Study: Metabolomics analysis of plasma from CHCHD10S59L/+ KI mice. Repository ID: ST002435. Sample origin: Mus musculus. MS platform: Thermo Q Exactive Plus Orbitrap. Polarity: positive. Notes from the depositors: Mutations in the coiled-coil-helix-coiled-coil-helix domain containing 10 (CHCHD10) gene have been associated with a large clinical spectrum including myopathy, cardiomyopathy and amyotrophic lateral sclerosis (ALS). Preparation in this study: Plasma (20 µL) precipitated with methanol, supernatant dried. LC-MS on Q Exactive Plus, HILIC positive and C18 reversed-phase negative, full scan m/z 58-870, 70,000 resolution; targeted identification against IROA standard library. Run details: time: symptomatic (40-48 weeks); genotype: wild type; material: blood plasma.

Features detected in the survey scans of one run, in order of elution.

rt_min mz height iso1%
3.12 194.118 7.5e5 -
3.12 239.998 4.8e5 -
3.12 389.154 3.6e5 -
3.12 237.810 3.5e5 -
3.12 477.243 3.2e5 -
3.12 141.010 5.5e5 -
3.12 279.117 4.3e5 -
3.12 182.063 3.9e5 -
3.12 535.903 3.6e5 -
3.13 415.170 9.2e5 -
3.13 165.010 9.1e5 -
3.13 114.092 7.8e5 -
3.13 223.090 4.4e5 -
3.13 167.007 3.8e5 -
3.13 154.078 3.4e5 -
3.13 237.092 3.3e5 -
3.14 180.066 1.1e6 -
3.14 238.389 3.2e5 -
3.14 128.062 5.1e5 -
3.14 214.119 4.8e5 -
3.14 207.106 4.6e5 -
3.15 83.061 1.9e6 -
3.15 389.190 1.5e6 -
3.15 210.058 1.0e6 -
3.15 740.823 3.0e5 -
3.15 154.023 5.2e5 -
3.15 748.530 3.0e5 -
3.16 451.166 1.2e6 -
3.16 390.193 5.4e5 -
3.16 129.070 4.7e5 -
3.16 237.810 3.1e5 -
3.17 238.197 1.3e6 -
3.17 237.998 4.9e5 -
3.17 240.196 3.6e5 -
3.17 112.076 6.4e5 -
3.17 234.098 3.8e5 -
3.17 139.123 3.5e5 -
3.19 238.002 6.3e5 -
3.19 321.144 3.4e5 -
3.20 231.134 6.8e5 -
3.20 363.175 3.0e5 -
3.21 571.431 9.8e5 20
3.21 304.120 6.1e5 -
3.21 149.024 4.8e5 -
3.21 151.097 3.4e5 -
3.22 187.087 2.0e6 12
3.22 344.182 2.8e5 -
3.22 254.095 1.0e6 20
3.22 571.932 5.2e5 -
3.22 405.185 3.5e5 23
3.24 256.092 3.6e5 -
3.24 104.108 7.7e5 -
3.24 144.081 6.5e5 -
3.24 321.218 4.8e5 -
3.26 347.143 9.9e5 -
3.26 227.176 7.0e5 -
3.28 368.275 6.4e5 -
3.28 200.238 4.4e5 -
3.28 144.081 8.1e5 12
3.28 407.264 3.7e5 24
3.29 285.291 5.5e5 -
3.29 385.282 3.2e5 -
3.31 189.103 4.9e5 -
3.31 256.074 7.9e5 14
3.31 429.186 5.8e5 -
3.32 263.122 8.0e5 17
3.32 245.096 5.5e5 -
3.32 277.138 4.8e5 -
3.33 359.143 1.5e6 21
3.34 174.076 7.0e5 -
3.35 266.075 6.5e5 -
3.36 205.134 8.7e5 -
3.42 471.185 8.8e5 20
3.42 221.093 7.5e5 -
3.43 265.130 3.9e5 -
3.43 170.082 2.2e6 9
3.44 204.066 5.5e5 -
3.45 391.170 5.6e5 25
3.45 113.054 5.4e5 -
3.45 242.095 1.9e6 -
3.46 432.282 1.5e6 21
3.46 228.098 6.9e5 -
3.46 557.415 2.8e5 -
3.47 199.181 5.9e5 -
3.47 243.098 3.0e5 -
3.47 308.118 3.4e5 -
3.47 351.138 2.8e5 -
3.48 105.070 1.1e6 10
3.54 200.140 1.9e6 -
3.54 329.111 5.1e5 16
3.54 140.107 7.4e5 12
3.55 157.134 1.4e6 -
3.55 282.154 9.3e5 -
3.59 253.192 5.2e5 13
3.60 138.092 7.9e5 10
3.61 400.117 9.4e5 -
3.61 72.082 4.3e5 -
3.61 402.114 3.1e5 -
3.63 130.066 1.3e6 11
3.64 307.128 1.2e6 19
3.64 334.250 5.9e5 25
3.66 414.133 4.9e5 -
3.67 126.067 2.0e6 5
3.67 88.113 7.9e5 -
3.68 235.108 3.4e5 -
3.69 375.225 4.7e5 19
3.69 311.107 3.3e5 21
3.69 330.167 9.5e5 19
3.70 365.154 4.5e5 20
3.70 114.092 5.9e5 -
3.71 310.192 3.0e5 -
3.71 242.114 2.9e5 -
3.72 177.103 1.3e6 -
3.72 191.082 2.8e5 -
3.72 252.171 5.2e5 -
3.72 115.064 3.9e5 -
3.73 221.093 3.1e5 -
3.74 86.061 6.1e5 -
3.74 114.092 5.1e5 -
3.74 419.257 4.1e5 -
3.76 142.098 2.8e5 -
3.76 86.072 3.3e5 -
3.77 201.984 7.2e5 -
3.78 418.254 1.4e6 -
3.78 136.048 6.7e5 -
3.78 160.108 3.0e5 -
3.79 86.072 3.9e5 -
3.79 205.098 8.0e5 -
3.79 377.154 7.1e5 26
3.79 431.248 2.8e5 -
3.80 115.064 2.1e6 -
3.80 593.945 4.6e5 -
3.81 74.061 6.6e5 -
3.81 114.099 3.4e5 -
3.82 86.061 5.8e5 -
3.82 86.072 3.4e5 -
3.83 114.035 4.9e5 -
3.83 462.243 3.7e5 -
3.83 367.154 3.2e5 -
3.83 405.149 2.8e5 34
3.83 114.099 3.2e5 -
3.84 114.092 5.0e5 -
3.84 172.170 2.8e5 -
3.84 593.444 6.6e5 -
3.85 162.128 2.9e5 -
3.85 155.154 8.0e5 -
3.85 152.107 6.7e5 10
3.85 177.047 5.0e5 -
3.86 273.106 1.4e6 -
3.86 205.042 5.6e5 -
3.86 114.092 5.3e5 -
3.86 163.031 3.2e5 -
3.87 125.015 4.1e5 -
3.87 393.241 3.4e5 -
3.88 114.055 2.9e5 -
3.89 74.061 6.4e5 -
3.90 576.321 3.2e5 38
3.91 281.107 3.6e5 -
3.91 365.106 1.6e6 17
3.91 217.119 9.0e5 12
3.93 414.132 4.2e5 -
3.94 70.066 4.7e5 -
3.95 112.076 5.8e5 -
3.97 353.207 2.8e5 22
3.97 311.197 2.1e6 17
3.98 476.307 1.1e6 23
3.98 579.427 2.9e5 -
4.00 202.097 4.5e5 -
4.01 154.123 4.3e5 -
4.02 214.155 7.4e5 -
4.04 477.253 4.2e5 31
4.07 184.064 7.2e5 8
4.08 328.321 5.2e5 -
4.09 240.179 3.7e5 -
4.09 404.237 3.5e5 29
4.10 193.097 1.1e6 -
4.11 175.087 3.0e5 -
4.11 239.176 2.3e6 -
4.11 402.213 7.4e5 -
4.11 448.243 5.5e5 -
4.13 112.076 5.8e5 -
4.19 258.171 1.6e6 -
4.19 130.066 2.8e5 -
4.21 112.076 5.5e5 7
4.21 434.248 2.2e6 26
4.21 576.322 5.9e5 -
4.22 86.061 8.1e5 -
4.22 276.099 3.3e5 13
4.25 297.102 3.1e5 -
4.25 418.158 2.9e5 22
4.25 189.087 2.0e6 8
4.25 130.050 6.4e5 -
4.25 172.061 4.1e5 9
4.26 74.061 7.1e5 -
4.26 112.076 5.4e5 -
4.28 211.069 4.0e5 -
4.28 84.045 2.8e5 -
4.29 190.144 3.0e5 -
4.30 255.098 1.8e6 -
4.31 248.223 4.3e5 15
